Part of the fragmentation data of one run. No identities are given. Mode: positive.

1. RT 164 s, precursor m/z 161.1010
77.041	48%
78.045	7%
79.058	10%
91.058	51%
92.060	9%
93.071	8%
103.058	48%
105.074	58%
115.057	43%
116.065	13%
117.073	30%
118.078	5%
121.069	51%
127.058	31%
128.065	31%
129.077	7%
131.052	100%
132.057	10%
133.108	4%
145.069	73%
146.076	44%
161.103	9%

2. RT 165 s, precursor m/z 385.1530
73.069	100%
81.072	7%
86.100	5%
91.057	6%
105.072	12%
112.984	5%
128.064	4%
136.967	7%
139.034	3%
145.052	87%
151.035	14%
185.103	4%
192.934	4%
201.118	50%
202.121	5%
211.047	6%
241.106	5%
276.913	5%
282.288	4%
287.856	10%
288.849	8%
290.844	8%

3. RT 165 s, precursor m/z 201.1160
77.044	14%
91.058	56%
103.057	21%
105.074	54%
115.057	71%
116.065	16%
117.073	33%
121.068	58%
127.060	27%
128.066	40%
131.053	61%
133.107	17%
141.072	97%
142.077	47%
144.062	25%
145.069	100%
146.075	80%
152.066	20%
160.091	13%
161.097	24%
169.069	39%
170.077	25%

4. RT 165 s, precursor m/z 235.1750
79.062	13%
88.971	22%
90.993	12%
104.962	52%
105.078	15%
105.955	9%
106.959	22%
120.958	100%
121.071	21%
129.040	14%
130.129	12%
132.904	22%
136.038	10%
138.966	59%
143.077	18%
148.012	9%
149.905	9%
149.914	21%
150.965	17%
168.975	16%
179.114	45%
181.046	14%

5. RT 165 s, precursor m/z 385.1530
55.057	8%
73.068	66%
74.073	4%
79.061	3%
95.049	3%
101.058	4%
104.060	8%
105.074	14%
145.053	100%
167.080	4%
169.053	7%
185.045	3%
186.957	3%
201.120	63%
201.145	4%
202.120	10%
241.108	5%
269.105	7%
269.845	3%
318.185	3%
324.324	5%
360.233	3%

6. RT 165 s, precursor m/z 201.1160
91.058	59%
103.054	21%
105.072	75%
115.058	100%
116.067	14%
117.073	39%
121.069	41%
127.057	45%
128.065	52%
129.071	30%
131.052	73%
141.074	96%
142.081	39%
145.070	70%
146.076	69%
152.064	23%
157.066	21%
160.054	14%
161.105	30%
165.074	23%
169.067	39%
174.073	14%

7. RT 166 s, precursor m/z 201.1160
77.041	29%
91.057	31%
105.073	54%
107.055	13%
115.059	72%
116.066	13%
117.074	31%
120.093	14%
121.069	48%
127.058	25%
128.065	69%
131.054	62%
132.058	14%
133.066	19%
141.074	65%
142.080	50%
144.058	20%
145.068	100%
146.075	48%
160.095	15%
161.101	27%
185.103	17%

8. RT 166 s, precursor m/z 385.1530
55.057	6%
73.068	98%
74.071	6%
86.101	4%
101.064	6%
105.074	7%
138.971	4%
145.053	100%
146.052	6%
146.064	5%
151.042	9%
151.091	3%
167.027	3%
169.052	12%
180.936	4%
201.117	85%
202.113	10%
228.912	3%
233.096	3%
241.114	4%
276.917	4%
287.852	7%

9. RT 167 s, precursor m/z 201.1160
79.068	34%
91.057	21%
103.058	16%
105.072	74%
115.059	31%
117.076	29%
121.068	68%
127.056	19%
128.066	42%
129.073	16%
131.052	40%
133.070	19%
141.074	100%
142.081	35%
145.070	58%
146.078	71%
147.083	18%
160.053	31%
160.093	15%
161.061	26%
169.070	24%
170.075	21%

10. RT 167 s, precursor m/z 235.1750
77.041	29%
88.972	13%
104.964	73%
116.061	9%
120.957	100%
121.952	11%
122.027	18%
122.106	8%
122.972	13%
132.953	29%
134.962	54%
137.102	6%
138.968	71%
139.965	8%
145.108	6%
146.103	12%
150.971	18%
156.978	6%
174.023	12%
179.202	19%
210.092	7%
226.084	9%

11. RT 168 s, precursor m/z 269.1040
53.937	7%
60.993	6%
81.071	9%
92.058	9%
95.058	9%
97.975	8%
117.072	5%
117.940	6%
120.956	100%
121.953	13%
138.030	11%
138.971	76%
148.096	9%
156.978	23%
165.926	13%
180.925	8%
182.935	13%
185.963	6%
196.954	10%
198.926	9%
198.938	5%
199.085	6%

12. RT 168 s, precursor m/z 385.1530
55.058	7%
73.068	61%
74.108	3%
84.048	3%
86.093	2%
95.091	2%
96.045	3%
138.969	3%
139.037	4%
145.053	100%
146.056	3%
149.016	3%
151.035	2%
151.093	4%
169.051	5%
201.118	70%
241.109	3%
269.844	3%
270.848	2%
274.706	2%
287.853	3%
287.866	3%

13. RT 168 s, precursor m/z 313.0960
72.941	17%
73.071	23%
89.082	18%
89.945	63%
95.088	24%
96.964	32%
112.082	20%
112.960	63%
114.031	24%
140.071	26%
148.938	31%
164.932	43%
168.956	40%
169.013	34%
180.926	24%
182.942	41%
184.068	18%
198.933	100%
210.942	24%
211.882	87%
212.876	23%
215.121	17%

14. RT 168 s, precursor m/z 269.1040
60.986	4%
91.057	33%
92.063	16%
96.966	8%
97.065	4%
110.065	9%
120.955	100%
121.956	15%
135.949	4%
138.966	73%
139.963	14%
150.042	5%
156.981	9%
158.971	5%
171.011	4%
174.985	8%
179.990	9%
180.924	8%
182.847	4%
182.936	4%
209.083	4%
228.970	5%

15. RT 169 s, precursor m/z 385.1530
120.954	4%
138.966	2%
145.053	100%
146.058	7%
151.039	8%
155.071	2%
156.975	4%
169.048	22%
183.065	2%
201.116	86%
202.120	7%
210.953	2%
212.064	3%
240.908	7%
241.107	9%
258.893	5%
265.224	4%
269.104	6%
269.846	2%
276.914	2%
287.853	2%
330.959	3%

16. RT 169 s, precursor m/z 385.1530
55.056	2%
73.068	67%
73.919	2%
95.053	2%
97.036	3%
101.066	6%
105.070	6%
120.960	3%
139.034	2%
139.043	3%
145.054	100%
146.055	11%
169.050	11%
201.117	62%
202.119	7%
203.128	2%
232.917	3%
241.123	4%
258.911	3%
269.106	6%
276.911	6%

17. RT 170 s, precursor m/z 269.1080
83.046	6%
92.061	7%
96.966	20%
97.086	6%
107.054	5%
111.085	5%
117.940	9%
120.957	93%
121.046	6%
121.954	22%
122.080	5%
122.954	4%
126.103	10%
138.968	100%
139.975	6%
180.930	8%
181.069	4%
182.921	4%
182.946	7%
194.066	4%
198.938	16%
240.093	5%

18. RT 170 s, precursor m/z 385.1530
120.959	4%
131.097	8%
138.966	14%
145.053	100%
164.017	4%
167.031	4%
169.048	16%
169.059	7%
172.995	4%
185.042	6%
201.029	4%
201.117	63%
202.121	11%
232.908	4%
257.035	5%
269.107	5%
269.842	6%
285.857	4%
287.858	10%
313.097	4%
315.151	4%
385.159	3%

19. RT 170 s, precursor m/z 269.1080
81.036	4%
92.067	13%
95.048	4%
96.965	6%
98.987	4%
99.003	5%
115.056	10%
117.936	6%
120.957	84%
138.965	100%
139.968	7%
140.962	4%
156.979	6%
157.099	5%
167.081	4%
168.049	4%
174.990	4%
180.931	4%
183.071	10%
194.014	5%
198.939	15%
210.097	8%

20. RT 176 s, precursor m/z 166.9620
63.065	4%
66.037	24%
72.049	4%
72.937	8%
75.012	5%
84.939	4%
84.962	4%
85.937	9%
94.031	100%
96.964	36%
104.016	7%
112.041	10%
115.058	4%
116.059	4%
117.069	4%
120.965	4%
122.026	50%
124.042	5%
126.046	5%
135.016	4%
141.074	4%

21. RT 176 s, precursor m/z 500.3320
84.047	4%
97.132	4%
99.047	4%
101.027	11%
116.056	18%
121.101	6%
131.019	4%
143.074	3%
152.078	3%
165.093	4%
171.125	4%
221.100	3%
252.925	5%
258.912	6%
259.206	5%
264.124	3%
282.825	5%
301.820	4%
407.780	3%
444.251	7%
445.257	3%
500.332	100%

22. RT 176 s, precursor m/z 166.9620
55.939	7%
66.037	20%
71.932	5%
72.941	10%
77.045	4%
78.038	14%
78.996	6%
85.933	17%
88.941	5%
88.984	6%
94.031	97%
96.972	4%
109.013	5%
110.032	6%
110.961	5%
112.042	9%
113.038	4%
120.970	5%
122.027	100%
127.057	6%
130.070	4%
154.071	5%

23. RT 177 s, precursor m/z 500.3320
88.026	3%
101.028	8%
111.046	4%
116.059	29%
121.107	6%
127.057	5%
147.086	4%
153.048	4%
172.102	4%
172.122	4%
176.078	4%
195.100	3%
211.154	3%
217.203	3%
238.092	4%
275.193	3%
276.928	4%
356.130	3%
444.273	18%
454.323	6%
456.304	9%
500.332	100%

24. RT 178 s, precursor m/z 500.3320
69.077	3%
70.070	5%
83.088	3%
88.021	3%
101.026	13%
116.055	18%
118.056	4%
128.144	3%
137.062	4%
145.089	3%
150.049	3%
176.073	3%
206.110	3%
223.090	4%
299.119	4%
323.143	4%
406.827	3%
444.258	11%
444.288	4%
454.329	7%
460.449	4%
500.332	100%

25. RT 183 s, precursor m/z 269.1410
87.048	5%
92.946	6%
98.966	7%
99.083	9%
101.013	8%
104.965	5%
114.945	6%
117.935	5%
120.958	95%
132.905	7%
138.968	100%
139.961	12%
140.965	24%
142.073	12%
148.934	5%
168.087	7%
171.125	5%
180.920	20%
180.937	6%
198.930	10%
199.941	8%
216.943	8%

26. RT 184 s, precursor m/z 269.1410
96.922	3%
112.052	4%
120.958	100%
121.959	3%
132.909	3%
138.130	3%
138.966	40%
139.971	16%
141.989	3%
143.073	4%
156.983	7%
158.962	4%
166.075	3%
181.109	6%
182.209	3%
183.056	3%
197.029	3%
198.932	8%
201.075	3%
204.089	3%
210.077	4%
212.889	3%

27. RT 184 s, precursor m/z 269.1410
74.056	6%
78.036	4%
82.068	6%
86.096	4%
89.946	13%
91.058	4%
92.049	4%
95.049	4%
110.095	4%
115.966	6%
120.957	100%
121.003	6%
122.942	4%
127.064	4%
134.088	12%
138.967	66%
156.976	6%
158.981	4%
166.940	5%
180.920	5%
198.230	4%
210.887	6%

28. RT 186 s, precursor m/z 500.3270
86.098	4%
88.019	4%
101.028	6%
109.107	4%
116.056	22%
137.095	4%
150.064	5%
153.037	4%
154.019	5%
163.159	3%
177.107	8%
188.092	5%
203.052	4%
211.142	4%
223.056	4%
230.108	4%
394.272	4%
407.791	5%
408.790	6%
425.798	8%
444.273	16%
500.332	100%

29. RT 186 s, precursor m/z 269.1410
60.049	5%
72.942	5%
73.067	14%
79.058	7%
85.101	5%
91.059	4%
97.064	4%
97.103	6%
97.975	4%
105.073	4%
105.081	4%
120.956	100%
138.969	91%
139.011	4%
139.055	4%
139.962	6%
150.054	4%
151.086	6%
156.978	13%
186.026	4%
198.938	17%
216.944	4%

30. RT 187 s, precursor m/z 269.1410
120.957	100%
121.965	6%
122.958	10%
124.963	5%
130.968	12%
132.905	7%
138.968	83%
139.965	11%
140.965	12%
141.089	5%
156.978	7%
164.928	9%
165.078	4%
166.088	4%
170.044	4%
180.086	4%
184.959	4%
188.066	5%
196.092	4%
196.125	10%
208.006	4%
224.060	4%

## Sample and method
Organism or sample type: Bacillus velezensis and Rhizoctonia solani
Acquired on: Xevo G2 Q-Tof
Preparation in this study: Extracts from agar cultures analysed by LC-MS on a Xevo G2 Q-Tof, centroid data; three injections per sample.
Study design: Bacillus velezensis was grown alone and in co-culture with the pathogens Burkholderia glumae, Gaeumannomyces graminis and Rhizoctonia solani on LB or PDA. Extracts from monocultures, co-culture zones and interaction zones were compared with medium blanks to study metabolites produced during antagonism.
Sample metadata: setting: co-culture zone, pathogen side; treatment: co-culture with R. solani
Dataset: Cocultivos B. velezensis contra patogenos B. glumae, G. graminis y R. solani
Tags: coculture
MassIVE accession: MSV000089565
